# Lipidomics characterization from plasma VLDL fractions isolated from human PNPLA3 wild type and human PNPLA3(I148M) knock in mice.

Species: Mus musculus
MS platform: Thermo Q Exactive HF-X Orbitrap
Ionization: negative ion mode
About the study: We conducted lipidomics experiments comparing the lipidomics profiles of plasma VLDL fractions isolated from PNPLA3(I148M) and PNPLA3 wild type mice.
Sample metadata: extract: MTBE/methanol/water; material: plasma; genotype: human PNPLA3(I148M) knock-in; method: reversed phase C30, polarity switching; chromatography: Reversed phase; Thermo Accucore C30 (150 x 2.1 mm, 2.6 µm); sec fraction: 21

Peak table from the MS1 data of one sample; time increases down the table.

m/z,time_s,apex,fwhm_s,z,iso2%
658.819,991,5.8e4,15,-,-
285.909,992,9.8e4,21,-,-
719.587,992,7.3e4,9,-,-
642.807,993,1.0e5,15,-,-
313.047,993,5.4e4,19,-,-
248.829,994,1.2e5,47,-,-
249.214,994,7.4e4,19,-,-
229.108,994,5.2e4,8,-,-
236.930,996,1.3e5,22,-,-
560.876,996,1.2e5,25,-,-
610.843,996,1.1e5,4,-,-
329.158,996,9.7e4,28,-,-
239.903,997,9.2e4,11,-,-
367.907,997,5.5e4,6,-,-
232.932,999,1.1e5,27,-,-
301.115,999,7.7e4,28,-,-
315.082,1000,8.2e4,13,-,-
203.060,1000,7.8e4,8,-,-
414.125,1000,7.5e4,7,-,-
425.401,1000,7.1e4,11,-,-
342.053,1000,6.5e4,7,-,-
550.945,1001,8.5e4,14,-,-
482.957,1001,7.3e4,4,-,-
458.895,1001,6.4e4,15,-,-
249.118,1002,9.5e4,16,-,-
218.078,1002,8.5e4,41,-,-
413.090,1002,8.1e4,27,-,-
287.069,1003,9.9e4,25,-,-
454.435,1003,7.8e4,7,-,-
209.926,1003,7.5e4,12,-,-
582.909,1003,7.5e4,11,-,-
301.525,1003,6.7e4,8,-,-
248.829,1004,1.1e5,28,-,-
756.945,1004,9.5e4,54,-,-
396.892,1004,9.1e4,27,-,-
237.076,1004,9.0e4,36,-,-
230.041,1004,8.8e4,67,-,-
358.899,1004,6.5e4,6,-,-
357.116,1004,7.6e4,6,-,-
536.929,1005,1.5e5,22,-,-
468.451,1005,8.5e4,13,-,-
507.207,1006,1.0e5,33,-,-
231.110,1006,9.0e4,43,-,-
238.008,1007,7.7e4,26,-,-
514.921,1007,4.9e4,6,-,-
482.466,1008,6.5e4,12,-,-
228.980,1008,6.2e4,10,-,-
400.109,1008,6.1e4,7,-,-
278.111,1009,7.6e4,24,-,-
362.941,1010,7.8e4,9,-,-
253.089,1010,6.2e4,10,-,-
500.907,1010,5.8e4,6,-,-
690.955,1011,7.5e4,19,-,-
540.857,1012,9.6e4,27,-,-
248.729,1012,1.2e5,39,-,-
482.957,1012,8.2e4,23,-,-
306.919,1012,7.9e4,12,-,-
216.118,1012,7.8e4,74,-,-
414.125,1012,6.9e4,6,-,-
341.108,1012,5.4e4,4,-,-
224.869,1013,1.6e5,18,-,-
249.215,1013,8.8e4,4,-,-
425.400,1013,8.1e4,8,-,-
550.945,1013,7.2e4,7,-,-
259.936,1014,7.0e4,14,-,-
357.153,1015,7.7e4,9,-,-
511.474,1016,1.3e5,79,-,-
731.622,1017,8.7e4,20,-,-
228.964,1017,5.6e4,10,-,-
411.385,1018,6.2e4,11,-,-
203.060,1018,5.9e4,9,-,-
311.169,1019,1.3e5,42,-,-
202.918,1019,1.2e5,127,-,-
484.955,1019,9.8e4,38,-,-
250.160,1019,9.7e4,68,-,-
235.919,1019,8.3e4,109,-,-
346.997,1019,6.3e4,9,-,-
457.167,1019,5.9e4,11,-,-
466.944,1019,5.5e4,21,-,-
455.412,1019,5.0e4,6,-,-
642.808,1019,6.2e4,8,-,-
224.871,1020,1.1e5,10,-,-
262.990,1020,9.0e4,30,-,-
709.647,1020,7.6e4,38,-,-
582.909,1020,7.5e4,26,-,-
560.876,1021,1.4e5,10,-,-
249.118,1021,1.0e5,13,-,-
225.897,1021,7.8e4,9,-,-
550.944,1021,6.3e4,11,-,-
925.663,1022,1.0e5,8,-,-
230.098,1022,7.8e4,29,-,-
458.894,1022,5.4e4,11,-,-
356.901,1023,1.6e5,7,-,-
352.854,1023,1.1e5,6,-,-
228.905,1023,7.2e4,17,-,-
514.894,1024,1.6e5,12,-,-
285.909,1024,7.9e4,18,-,-
325.955,1024,7.0e4,12,-,-
439.889,1024,6.9e4,16,-,-
317.966,1025,8.8e4,19,-,-
840.946,1025,8.1e4,45,-,-
455.411,1025,7.8e4,21,-,-
331.113,1025,6.0e4,13,-,-
287.069,1026,1.1e5,20,-,-
259.936,1026,7.5e4,6,-,-
537.526,1026,6.9e4,28,-,-
467.948,1027,8.1e4,13,-,-
793.629,1027,7.8e4,26,-,-
358.087,1027,7.5e4,13,-,-
703.592,1027,1.0e5,4,-,-
264.934,1027,9.0e4,15,-,-
315.082,1027,8.6e4,34,-,-
245.989,1027,8.0e4,13,-,-
357.153,1027,7.7e4,19,-,-
693.653,1028,1.0e5,6,-,-
249.120,1028,9.0e4,9,-,-
244.107,1028,7.4e4,20,-,-
344.091,1028,5.3e4,15,-,-
248.936,1029,1.1e5,6,-,-
780.593,1029,9.9e4,5,-,-
262.990,1029,7.9e4,4,-,-
761.640,1029,6.7e4,4,-,-
253.145,1030,1.2e5,19,-,-
743.596,1030,6.9e4,9,-,-
472.936,1030,6.1e4,30,-,-
208.049,1030,4.9e4,8,-,-
248.827,1031,9.9e4,31,-,-
482.466,1031,7.0e4,46,-,-
427.157,1031,6.6e4,25,-,-
325.184,1032,1.1e5,61,-,-
555.498,1032,9.2e4,27,-,-
266.910,1032,8.3e4,60,-,-
219.098,1032,7.1e4,48,-,-
920.952,1032,7.0e4,11,-,-
279.010,1032,6.4e4,5,-,-
467.447,1033,1.9e5,111,1,-
854.673,1033,9.6e4,6,1,-
582.882,1034,9.2e4,35,-,-
640.810,1034,8.6e4,20,-,-
278.111,1034,8.1e4,16,-,-
228.905,1034,6.3e4,5,-,-
427.972,1035,7.3e4,20,-,-
375.164,1035,7.2e4,12,-,-
497.459,1035,5.6e4,9,-,-
399.960,1035,8.7e4,13,-,-
249.214,1036,7.8e4,7,-,-
313.047,1036,7.8e4,5,-,-
300.082,1036,7.3e4,32,-,-
248.729,1037,1.2e5,29,-,-
642.807,1037,6.5e4,20,-,-
652.829,1038,8.8e4,20,-,-
616.870,1040,5.6e4,14,-,-
536.864,1041,7.5e4,8,-,-
262.990,1041,7.2e4,6,-,-
372.127,1041,6.5e4,16,-,-
610.843,1041,6.5e4,15,-,-
241.094,1041,5.4e4,12,-,-
288.936,1041,5.4e4,10,-,-
828.658,1042,9.7e4,5,-,-
550.945,1042,7.5e4,11,-,-
209.926,1042,4.6e4,7,-,-
840.946,1043,9.7e4,27,-,-
301.524,1043,7.4e4,5,-,-
331.113,1043,4.7e4,10,-,-
731.621,1043,9.7e4,29,-,-
249.014,1043,6.8e4,5,-,-
762.602,1044,8.9e4,123,-,-
249.214,1044,8.9e4,17,-,-
231.110,1044,8.6e4,46,-,-
238.008,1044,7.7e4,7,-,-
235.919,1045,8.1e4,46,-,-
249.009,1046,1.9e5,18,-,-
249.117,1046,1.1e5,60,-,-
228.905,1046,8.3e4,14,-,-
425.400,1046,7.1e4,37,-,-
375.164,1046,6.0e4,8,-,-
247.983,1046,5.9e4,6,-,-
278.111,1047,8.7e4,14,-,-
346.997,1047,5.2e4,14,-,-
216.118,1048,7.4e4,11,-,-
857.675,1049,1.2e5,10,-,-
357.116,1049,9.4e4,5,-,-
637.590,1049,8.2e4,4,-,-
540.858,1049,8.0e4,25,-,-
396.892,1049,6.6e4,8,-,-
273.120,1049,6.1e4,14,-,-
772.957,1050,7.0e4,8,-,-
285.909,1050,1.2e5,39,-,-
208.073,1050,7.9e4,38,-,-
236.106,1051,6.0e4,17,-,-
512.477,1051,5.9e4,19,-,-
294.179,1051,5.9e4,8,-,-
248.830,1052,1.2e5,11,-,-
259.936,1052,7.0e4,8,-,-
203.060,1052,6.4e4,8,-,-
538.926,1053,1.1e5,113,-,-
536.864,1053,7.7e4,9,-,-
264.934,1053,7.1e4,14,-,-
616.871,1053,5.7e4,9,-,-
743.596,1054,6.8e4,13,-,-
